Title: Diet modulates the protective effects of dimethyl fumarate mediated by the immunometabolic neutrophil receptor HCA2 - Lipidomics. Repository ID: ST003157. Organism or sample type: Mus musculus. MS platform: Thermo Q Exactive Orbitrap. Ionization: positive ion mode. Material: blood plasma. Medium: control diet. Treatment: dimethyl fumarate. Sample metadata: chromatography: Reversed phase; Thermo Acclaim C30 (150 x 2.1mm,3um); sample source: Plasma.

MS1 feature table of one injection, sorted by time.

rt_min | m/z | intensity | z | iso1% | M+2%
7.11 | 804.655 | 2.1e5 | - | - | -
7.16 | 791.527 | 2.6e6 | 1 | 39 | -
7.16 | 874.555 | 2.1e6 | 1 | 45 | -
7.16 | 859.514 | 7.8e5 | 1 | 40 | -
7.16 | 701.494 | 6.4e5 | - | - | -
7.16 | 927.501 | 6.1e5 | 1 | 40 | -
7.16 | 766.536 | 6.0e5 | 1 | 43 | -
7.16 | 719.568 | 5.1e5 | 1 | 54 | -
7.16 | 683.547 | 4.5e5 | - | - | -
7.16 | 762.527 | 4.3e5 | 3 | 165 | -
7.16 | 995.490 | 4.2e5 | - | - | -
7.16 | 808.517 | 3.9e5 | 1 | 48 | -
7.16 | 726.504 | 3.7e5 | - | - | -
7.16 | 962.508 | 2.8e5 | 1 | 81 | -
7.16 | 935.645 | 2.4e5 | 1 | 52 | -
7.16 | 941.518 | 2.0e5 | - | - | -
7.19 | 704.521 | 1.6e6 | 1 | 39 | 9
7.19 | 1169.714 | 9.7e5 | 1 | 62 | 24
7.19 | 1430.834 | 8.9e5 | 1 | 84 | 47
7.19 | 880.584 | 8.1e5 | 1 | 63 | -
7.19 | 1452.816 | 6.1e5 | 1 | 77 | -
7.19 | 747.849 | 5.7e5 | 3 | 137 | -
7.19 | 1191.696 | 4.9e5 | 1 | 53 | -
7.19 | 366.372 | 4.8e5 | - | - | -
7.19 | 1447.863 | 2.8e5 | - | - | -
7.24 | 634.479 | 7.6e5 | 1 | 40 | -
7.24 | 693.527 | 6.7e5 | 1 | 46 | -
7.24 | 1153.719 | 6.3e5 | 1 | 78 | 25
7.24 | 733.174 | 5.5e5 | 3 | 110 | -
7.24 | 1474.842 | 3.3e5 | - | - | -
7.24 | 1175.700 | 3.3e5 | - | - | -
7.24 | 936.607 | 2.1e5 | 2 | 103 | -
7.27 | 776.519 | 3.8e6 | 1 | 47 | -
7.27 | 844.506 | 6.8e5 | 1 | 57 | -
7.27 | 829.678 | 6.4e5 | - | - | -
7.27 | 738.506 | 5.0e5 | - | - | -
7.27 | 1105.696 | 4.7e5 | 1 | 56 | 31
7.27 | 1083.713 | 3.7e5 | 1 | 52 | -
7.27 | 597.487 | 3.3e5 | 1 | 47 | -
7.27 | 1243.750 | 3.0e5 | - | - | -
7.27 | 728.521 | 2.7e5 | - | - | -
7.27 | 1090.745 | 2.4e5 | - | - | -
7.27 | 1398.809 | 2.0e5 | - | - | -
7.27 | 796.584 | 2.0e5 | - | - | -
7.30 | 718.499 | 4.9e5 | 3 | 177 | -
7.30 | 851.660 | 3.1e5 | - | - | -
7.32 | 1068.731 | 3.6e5 | 2 | 105 | -
7.32 | 1125.501 | 2.0e5 | - | - | -
7.35 | 769.556 | 8.5e5 | 1 | 23 | -
7.35 | 762.505 | 7.8e5 | 1 | 39 | -
7.35 | 830.676 | 6.6e5 | - | - | -
7.35 | 764.519 | 5.1e5 | 1 | 43 | -
7.35 | 812.521 | 3.7e5 | - | - | -
7.35 | 1047.722 | 3.3e5 | 2 | 68 | -
7.35 | 934.553 | 3.1e5 | 1 | 38 | -
7.35 | 621.487 | 2.9e5 | - | - | -
7.35 | 803.661 | 2.8e5 | 1 | 61 | -
7.35 | 1192.486 | 2.4e5 | - | - | -
7.35 | 1091.747 | 2.3e5 | - | - | -
7.35 | 760.581 | 2.1e5 | 1 | 48 | -
7.38 | 920.537 | 4.8e6 | 1 | 50 | 13
7.38 | 774.563 | 4.5e6 | 1 | 48 | -
7.38 | 630.446 | 3.3e6 | 1 | 33 | 8
7.38 | 868.523 | 1.4e6 | 1 | 51 | -
7.38 | 796.546 | 1.1e6 | 1 | 50 | -
7.38 | 988.524 | 9.8e5 | 1 | 68 | 21
7.38 | 1632.094 | 8.6e5 | 1 | 108 | -
7.38 | 937.527 | 8.3e5 | - | - | -
7.38 | 910.508 | 5.5e5 | 1 | 83 | -
7.38 | 850.593 | 5.4e5 | 1 | 50 | -
7.38 | 590.480 | 4.9e5 | - | - | -
7.38 | 828.044 | 4.7e5 | - | - | -
7.38 | 1056.513 | 4.6e5 | 1 | 67 | -
7.38 | 1660.129 | 4.4e5 | 1 | 132 | -
7.38 | 889.618 | 4.0e5 | 1 | 56 | 54
7.38 | 1682.110 | 3.7e5 | 1 | 107 | 79
7.38 | 631.489 | 3.2e5 | 1 | 56 | -
7.38 | 924.266 | 3.0e5 | 1 | 90 | 106
7.38 | 978.495 | 2.3e5 | 1 | 62 | -
7.38 | 1046.483 | 2.3e5 | - | - | -
7.38 | 695.486 | 2.1e5 | - | - | -
7.43 | 870.522 | 4.2e6 | 1 | 49 | 13
7.43 | 818.508 | 1.3e6 | 1 | 48 | -
7.43 | 780.478 | 8.3e5 | 1 | 37 | -
7.43 | 887.513 | 7.1e5 | - | - | -
7.43 | 780.493 | 5.9e5 | - | - | -
7.43 | 1611.116 | 5.8e5 | - | - | -
7.43 | 703.823 | 5.6e5 | 3 | 109 | -
7.43 | 860.491 | 5.5e5 | 1 | 42 | -
7.43 | 625.443 | 4.8e5 | - | - | -
7.43 | 1006.496 | 4.8e5 | 1 | 56 | -
7.43 | 848.575 | 4.6e5 | - | - | -
7.43 | 1124.501 | 4.0e5 | - | - | -
7.43 | 1217.817 | 3.5e5 | - | - | -
7.43 | 743.460 | 2.5e5 | - | - | -
7.47 | 742.537 | 1.4e6 | 1 | 54 | 12
7.47 | 749.556 | 9.3e5 | 1 | 66 | -
7.47 | 429.372 | 8.2e5 | 1 | 35 | -
7.47 | 938.509 | 5.8e5 | 1 | 58 | -
7.47 | 780.612 | 5.1e5 | - | - | -
7.47 | 784.566 | 4.7e5 | - | - | -
7.47 | 1046.720 | 4.3e5 | 2 | 135 | -
7.47 | 1533.064 | 4.1e5 | - | - | -
7.47 | 657.505 | 3.8e5 | 1 | 38 | -
7.47 | 810.592 | 3.8e5 | - | - | -
7.47 | 760.199 | 3.1e5 | 1 | 76 | 61
7.47 | 1510.080 | 3.1e5 | - | - | -
7.47 | 885.538 | 3.0e5 | - | - | -
7.47 | 655.490 | 2.9e5 | 1 | 46 | -
7.47 | 689.817 | 2.9e5 | - | - | -
7.47 | 839.553 | 2.7e5 | - | - | -
7.47 | 780.457 | 2.5e5 | - | - | -
7.47 | 1192.809 | 2.4e5 | - | - | -
7.49 | 752.519 | 1.0e7 | 1 | 42 | -
7.49 | 623.502 | 3.6e6 | 1 | 49 | -
7.49 | 727.574 | 2.7e6 | 1 | 44 | 14
7.49 | 820.507 | 1.8e6 | 1 | 49 | 12
7.49 | 900.558 | 1.4e6 | 1 | 53 | -
7.49 | 905.514 | 1.1e6 | - | - | -
7.49 | 927.495 | 7.2e5 | - | - | -
7.49 | 1475.843 | 6.4e5 | - | - | -
7.49 | 689.482 | 5.1e5 | - | - | -
7.49 | 1491.865 | 4.9e5 | 1 | 86 | -
7.49 | 768.495 | 4.7e5 | 1 | 47 | -
7.49 | 1496.822 | 4.4e5 | 1 | 95 | -
7.49 | 839.601 | 3.1e5 | - | - | -
7.49 | 1074.484 | 3.0e5 | 1 | 79 | -
7.49 | 770.531 | 2.5e5 | - | - | -
7.49 | 1063.476 | 2.3e5 | - | - | -
7.54 | 883.530 | 5.7e5 | - | - | -
7.54 | 800.579 | 5.6e5 | - | - | -
7.54 | 445.367 | 4.3e5 | - | - | -
7.54 | 738.645 | 3.7e5 | - | - | -
7.57 | 826.534 | 6.2e6 | - | - | -
7.57 | 894.522 | 1.1e6 | - | - | -
7.57 | 674.472 | 3.4e5 | - | - | -
7.61 | 721.584 | 4.1e6 | 1 | 36 | -
7.61 | 814.533 | 3.8e6 | 1 | 53 | -
7.61 | 794.509 | 2.3e6 | 1 | 40 | -
7.61 | 1227.751 | 1.6e6 | - | - | -
7.61 | 1249.736 | 1.3e6 | 1 | 73 | -
7.61 | 914.507 | 1.2e6 | 1 | 49 | -
7.61 | 863.509 | 1.1e6 | 1 | 49 | -
7.61 | 1025.207 | 9.1e5 | 2 | 76 | -
7.61 | 1002.693 | 9.0e5 | 2 | 145 | -
7.61 | 880.580 | 7.6e5 | 1 | 67 | -
7.61 | 743.568 | 7.6e5 | - | - | -
7.61 | 835.601 | 7.4e5 | - | - | -
7.61 | 982.495 | 7.3e5 | 1 | 56 | -
7.61 | 815.598 | 6.4e5 | - | - | -
7.61 | 1570.078 | 5.0e5 | - | - | -
7.61 | 689.148 | 4.2e5 | - | - | -
7.61 | 779.032 | 4.0e5 | - | - | -
7.61 | 809.682 | 3.7e5 | - | - | -
7.61 | 727.511 | 3.5e5 | - | - | -
7.61 | 689.492 | 3.4e5 | - | - | -
7.61 | 803.036 | 2.6e5 | - | - | -
7.66 | 846.521 | 7.7e6 | 1 | 49 | 14
7.66 | 1534.077 | 3.7e6 | 1 | 95 | 81
7.66 | 1512.096 | 2.9e6 | 1 | 89 | 48
7.66 | 1467.086 | 1.4e6 | 1 | 101 | -
7.66 | 788.520 | 1.4e6 | 1 | 38 | -
7.66 | 1181.313 | 1.4e6 | 2 | 133 | -
7.66 | 1518.104 | 1.3e6 | - | - | -
7.66 | 804.043 | 1.2e6 | - | - | -
7.66 | 980.680 | 1.1e6 | 2 | 114 | -
7.66 | 1582.079 | 8.7e5 | 1 | 124 | -
7.66 | 1633.094 | 7.4e5 | - | - | -
7.66 | 1602.066 | 7.3e5 | 1 | 89 | -
7.66 | 1548.095 | 6.8e5 | - | - | -
7.66 | 836.492 | 6.3e5 | 1 | 49 | -
7.66 | 597.485 | 6.2e5 | - | - | -
7.66 | 766.535 | 5.6e5 | - | - | -
7.66 | 719.459 | 5.5e5 | - | - | -
7.66 | 906.597 | 4.8e5 | - | - | -
7.66 | 1050.482 | 4.2e5 | - | - | -
7.72 | 896.535 | 1.1e7 | 1 | 49 | 17
7.72 | 1584.093 | 9.5e6 | 1 | 108 | -
7.72 | 1562.110 | 9.3e6 | 1 | 99 | -
7.72 | 1634.109 | 8.1e6 | 1 | 110 | 61
7.72 | 1612.126 | 7.3e6 | 1 | 105 | 66
7.72 | 856.583 | 5.9e6 | 1 | 57 | -
7.72 | 844.521 | 3.8e6 | 1 | 47 | -
7.72 | 756.624 | 2.0e6 | 1 | 48 | -
7.72 | 1652.080 | 1.6e6 | 1 | 102 | -
7.72 | 1206.320 | 1.6e6 | 2 | 228 | -
7.72 | 964.521 | 1.3e6 | 1 | 47 | -
7.72 | 913.525 | 1.2e6 | - | - | -
7.72 | 1241.318 | 1.1e6 | - | - | -
7.72 | 829.047 | 1.1e6 | - | - | -
7.72 | 756.644 | 8.3e5 | - | - | -
7.72 | 886.506 | 8.0e5 | - | - | -
7.72 | 1241.822 | 6.2e5 | - | - | -
7.72 | 739.509 | 6.0e5 | - | - | -
7.72 | 1032.508 | 6.0e5 | - | - | -
7.72 | 816.042 | 5.6e5 | - | - | -
7.72 | 840.590 | 3.0e5 | - | - | -
7.77 | 1608.091 | 3.0e6 | 1 | 110 | -
7.77 | 840.548 | 1.7e6 | - | - | -
7.77 | 734.574 | 1.6e6 | - | - | -
7.77 | 1218.321 | 8.2e5 | 2 | 170 | -
7.77 | 1193.312 | 7.2e5 | 2 | 142 | -
7.77 | 910.549 | 6.8e5 | - | - | -
7.77 | 865.618 | 6.8e5 | 1 | 63 | -
7.77 | 1596.092 | 5.5e5 | - | - | -
7.77 | 1168.810 | 5.3e5 | - | - | -
7.77 | 1626.066 | 4.4e5 | - | - | -
7.77 | 1205.815 | 3.8e5 | - | - | -
7.77 | 859.592 | 2.3e5 | - | - | -
7.81 | 741.551 | 2.2e6 | 1 | 44 | -
7.81 | 1537.098 | 2.2e6 | - | - | -
7.81 | 1558.077 | 1.9e6 | 1 | 101 | -
7.81 | 1710.057 | 1.3e6 | - | - | -
7.81 | 764.557 | 1.1e6 | 1 | 56 | -
7.81 | 1659.038 | 1.1e6 | - | - | -
7.86 | 859.530 | 1.1e7 | 1 | 48 | 16
7.86 | 903.495 | 5.2e6 | 1 | 52 | -
7.86 | 1718.057 | 2.5e6 | 1 | 73 | 56
7.86 | 1742.041 | 1.6e6 | 1 | 38 | -
7.86 | 971.484 | 1.4e6 | - | - | -
7.86 | 1616.073 | 1.4e6 | - | - | -
7.86 | 1638.059 | 1.3e6 | - | - | -
7.86 | 958.665 | 1.3e6 | 2 | 102 | -
7.86 | 1737.086 | 1.2e6 | - | - | -
7.86 | 1764.025 | 9.7e5 | - | - | -
7.86 | 936.651 | 9.0e5 | 2 | 86 | -
7.86 | 1698.063 | 6.4e5 | - | - | -
7.86 | 802.592 | 6.0e5 | - | - | -
7.86 | 884.533 | 5.8e5 | - | - | -
7.86 | 313.272 | 5.0e5 | - | - | -
7.86 | 824.577 | 4.3e5 | - | - | -
7.90 | 1641.088 | 6.5e6 | 1 | 87 | 60
7.90 | 1663.069 | 4.5e6 | 1 | 98 | 90
7.90 | 1610.105 | 4.3e6 | 1 | 103 | -
7.90 | 1685.052 | 3.4e6 | 1 | 109 | 68
7.90 | 1194.321 | 1.6e6 | 2 | 153 | -
7.90 | 715.575 | 1.3e6 | 1 | 59 | -
7.90 | 738.540 | 1.3e6 | - | - | -
7.90 | 718.535 | 1.3e6 | 1 | 31 | -
7.90 | 790.571 | 1.0e6 | 1 | 60 | -
7.90 | 1087.683 | 1.0e6 | - | - | -
7.90 | 1598.109 | 9.3e5 | - | - | -
7.90 | 724.630 | 7.1e5 | - | - | -
7.90 | 1686.559 | 7.0e5 | 1 | 97 | -
7.90 | 817.048 | 6.9e5 | - | - | -
7.90 | 1673.060 | 5.8e5 | 1 | 80 | 95
7.95 | 803.602 | 6.9e6 | 1 | 54 | -
7.95 | 1195.328 | 6.4e6 | 2 | 111 | -
7.95 | 586.436 | 4.6e6 | 1 | 36 | -
7.95 | 1587.614 | 2.9e6 | - | - | -
7.95 | 1207.832 | 2.3e6 | 1 | 25 | -
7.95 | 1599.111 | 1.8e6 | - | - | -
7.95 | 1636.586 | 1.8e6 | - | - | -
7.95 | 1711.067 | 1.6e6 | 1 | 131 | 70
7.95 | 794.057 | 1.3e6 | - | - | -
7.95 | 826.591 | 1.2e6 | - | - | -
7.95 | 1208.332 | 1.2e6 | - | - | -
7.95 | 825.587 | 1.2e6 | - | - | -
7.95 | 1585.603 | 1.2e6 | - | - | -
7.95 | 745.479 | 1.2e6 | 1 | 45 | -
7.95 | 1648.585 | 8.5e5 | - | - | -
7.95 | 914.637 | 7.9e5 | 2 | 90 | -
7.95 | 1678.082 | 7.6e5 | - | - | -
7.95 | 1706.059 | 5.5e5 | - | - | -
7.95 | 840.620 | 5.3e5 | - | - | -
7.95 | 1638.591 | 5.3e5 | - | - | -
7.95 | 1578.092 | 5.1e5 | - | - | -
8.00 | 902.573 | 1.0e7 | 1 | 56 | 16
8.00 | 872.536 | 9.7e6 | 1 | 55 | 21
8.00 | 1538.111 | 8.4e6 | 1 | 90 | 44
8.00 | 1560.093 | 5.2e6 | 1 | 101 | -
8.00 | 820.523 | 4.4e6 | 1 | 50 | -
8.00 | 1667.104 | 3.8e6 | 1 | 80 | -
8.00 | 885.546 | 3.1e6 | 1 | 62 | 29
8.00 | 1689.083 | 2.9e6 | 1 | 84 | 49
8.00 | 907.530 | 2.9e6 | 1 | 60 | 20
8.00 | 1550.111 | 2.6e6 | 1 | 76 | -
8.00 | 1654.097 | 2.0e6 | 1 | 106 | 73
8.00 | 805.052 | 1.9e6 | - | - | -
8.00 | 1572.095 | 1.7e6 | 1 | 120 | 102
8.00 | 1182.322 | 1.6e6 | 2 | 154 | -
8.00 | 841.617 | 1.4e6 | 1 | 56 | -
8.00 | 1229.826 | 1.4e6 | 2 | 83 | -
8.00 | 782.686 | 1.3e6 | - | - | -
8.00 | 929.507 | 1.3e6 | 1 | 35 | -
8.00 | 940.522 | 1.2e6 | 1 | 57 | -
8.00 | 1650.081 | 9.9e5 | 1 | 38 | -
8.00 | 1623.585 | 7.8e5 | 2 | 105 | -
8.00 | 1671.071 | 6.6e5 | - | - | -
8.00 | 1612.596 | 4.4e5 | 1 | 118 | -
8.00 | 1149.552 | 4.1e5 | - | - | -
8.06 | 835.532 | 4.4e6 | 1 | 42 | -
8.06 | 790.534 | 4.3e6 | 1 | 57 | -
8.06 | 1617.088 | 2.9e6 | 1 | 88 | 48
8.06 | 1639.069 | 2.2e6 | 1 | 109 | -
8.06 | 764.522 | 2.0e6 | 1 | 46 | -
8.06 | 1661.054 | 1.7e6 | 1 | 129 | -
8.06 | 889.525 | 1.4e6 | 1 | 46 | -
8.06 | 814.570 | 1.4e6 | 1 | 53 | -
8.06 | 844.584 | 8.8e5 | - | - | -
8.06 | 792.042 | 7.4e5 | - | - | -
8.06 | 760.586 | 7.4e5 | - | - | -
8.06 | 862.507 | 6.4e5 | - | - | -
8.06 | 1216.319 | 5.7e5 | 1 | 75 | -
8.06 | 1233.301 | 3.5e5 | - | - | -
8.10 | 857.514 | 5.1e6 | 1 | 53 | -
8.10 | 855.569 | 2.4e6 | - | - | -
8.10 | 879.494 | 2.0e6 | 1 | 54 | -
8.10 | 1008.511 | 5.9e5 | - | - | -
8.10 | 829.677 | 3.9e5 | - | - | -
8.10 | 1076.503 | 3.8e5 | - | - | -
8.15 | 882.597 | 2.0e6 | 1 | 53 | 20
8.15 | 1648.050 | 9.1e5 | - | - | -
8.15 | 1604.085 | 7.3e5 | 1 | 90 | -
8.15 | 892.626 | 6.2e5 | 2 | 101 | -
8.15 | 922.552 | 5.0e5 | - | - | -
8.20 | 601.518 | 1.0e7 | 1 | 42 | 9
8.20 | 839.552 | 5.1e6 | 1 | 58 | 18
8.20 | 878.574 | 4.1e6 | 1 | 61 | 22
8.20 | 816.550 | 3.8e6 | 1 | 55 | -
8.20 | 883.530 | 2.5e6 | 1 | 69 | -
8.20 | 1476.857 | 2.0e6 | 1 | 72 | 36
8.20 | 822.526 | 1.6e6 | 1 | 55 | -
8.20 | 905.512 | 1.5e6 | 1 | 46 | -
8.20 | 1498.837 | 1.1e6 | 1 | 93 | -
8.20 | 1493.881 | 1.1e6 | 1 | 80 | 55
8.20 | 862.549 | 7.1e5 | - | - | -
8.20 | 1627.077 | 6.9e5 | - | - | -
8.20 | 1650.057 | 6.0e5 | 1 | 63 | -
8.20 | 791.603 | 4.1e5 | - | - | -
8.24 | 816.589 | 6.1e6 | 1 | 56 | -
8.24 | 846.522 | 5.2e6 | - | - | -
8.24 | 740.559 | 2.4e6 | 1 | 49 | -
8.34 | 1550.111 | 8.9e6 | 1 | 95 | 54
8.34 | 1585.104 | 3.9e6 | - | - | -
8.34 | 805.618 | 3.6e6 | - | - | -
8.34 | 844.515 | 3.0e6 | 1 | 67 | -
8.34 | 649.516 | 2.4e6 | - | - | -
8.38 | 2439.669 | 9.2e6 | 2 | 151 | -
8.38 | 1576.126 | 7.1e6 | 1 | 112 | 38
8.38 | 2036.888 | 5.7e6 | 2 | 253 | -
8.38 | 807.672 | 5.5e6 | - | - | -
8.38 | 2419.187 | 5.0e6 | 2 | 151 | -
8.38 | 766.573 | 4.1e6 | - | - | -
8.38 | 1974.405 | 3.0e6 | 2 | 206 | -
8.38 | 2416.169 | 2.1e6 | - | - | -
8.38 | 807.178 | 2.1e6 | - | - | -
8.38 | 818.055 | 2.0e6 | - | - | -
8.38 | 2422.677 | 1.8e6 | - | - | -
8.38 | 1546.077 | 1.5e6 | - | - | -
8.43 | 2389.175 | 8.3e6 | 1 | 83 | 46
8.43 | 1985.889 | 6.8e6 | 2 | 133 | -
8.43 | 1964.407 | 6.6e6 | - | - | -
8.43 | 2388.669 | 6.4e6 | 1 | 152 | 92
8.43 | 2429.680 | 6.0e6 | - | - | -
8.43 | 1406.138 | 6.0e6 | 1 | 100 | -
8.43 | 2337.672 | 5.7e6 | - | - | -
8.43 | 2417.690 | 5.7e6 | 1 | 197 | -
8.43 | 2429.172 | 5.5e6 | 1 | 116 | 71
8.43 | 1623.114 | 5.4e6 | 2 | 204 | -
8.43 | 808.653 | 5.0e6 | - | - | -
8.43 | 1582.613 | 4.6e6 | 2 | 131 | -
8.43 | 2378.180 | 4.4e6 | - | - | -
8.43 | 1221.345 | 4.4e6 | - | - | -
8.43 | 1571.621 | 4.1e6 | 2 | 174 | -
8.43 | 1935.395 | 3.8e6 | - | - | -
8.43 | 2014.903 | 3.5e6 | 2 | 244 | -
8.43 | 2379.688 | 3.2e6 | 1 | 61 | -
8.43 | 2017.409 | 3.1e6 | - | - | -
8.43 | 403.026 | 1.7e6 | - | - | -
8.46 | 1531.114 | 8.9e6 | 1 | 92 | 70
8.46 | 685.560 | 4.1e6 | - | - | -
8.46 | 1934.901 | 3.8e6 | - | - | -
8.46 | 1531.617 | 3.6e6 | 2 | 230 | -
8.46 | 2401.679 | 2.7e6 | 1 | 161 | 103
8.46 | 2431.682 | 2.6e6 | 1 | 47 | -
8.46 | 1179.833 | 2.1e6 | - | - | -
8.46 | 2474.662 | 1.6e6 | - | - | -
8.46 | 1978.418 | 1.6e6 | - | - | -
8.46 | 2021.398 | 1.3e6 | - | - | -
8.46 | 1667.094 | 1.3e6 | - | - | -
8.51 | 1535.150 | 8.2e6 | 1 | 115 | 46
8.51 | 2453.674 | 7.1e6 | - | - | -
8.51 | 2454.184 | 5.6e6 | - | - | -
8.51 | 1636.624 | 5.6e6 | 2 | 229 | -
8.51 | 2050.397 | 5.1e6 | 2 | 214 | -
8.51 | 776.576 | 4.8e6 | - | - | -
8.51 | 1999.402 | 4.6e6 | 1 | 57 | -
8.51 | 1999.899 | 3.6e6 | 1 | 46 | -
8.51 | 2466.693 | 3.4e6 | - | - | -
8.51 | 1596.124 | 3.1e6 | - | - | -
8.51 | 1596.622 | 2.8e6 | - | - | -
8.51 | 1585.629 | 2.5e6 | - | - | -
8.51 | 2415.681 | 2.4e6 | - | - | -
8.51 | 2025.396 | 2.0e6 | 2 | 194 | -
8.56 | 1647.618 | 5.2e6 | 2 | 111 | -
8.56 | 2063.904 | 3.6e6 | - | - | -
8.56 | 1244.340 | 3.0e6 | 2 | 141 | -
8.56 | 1233.844 | 2.1e6 | - | - | -
8.56 | 1604.083 | 1.5e6 | - | - | -
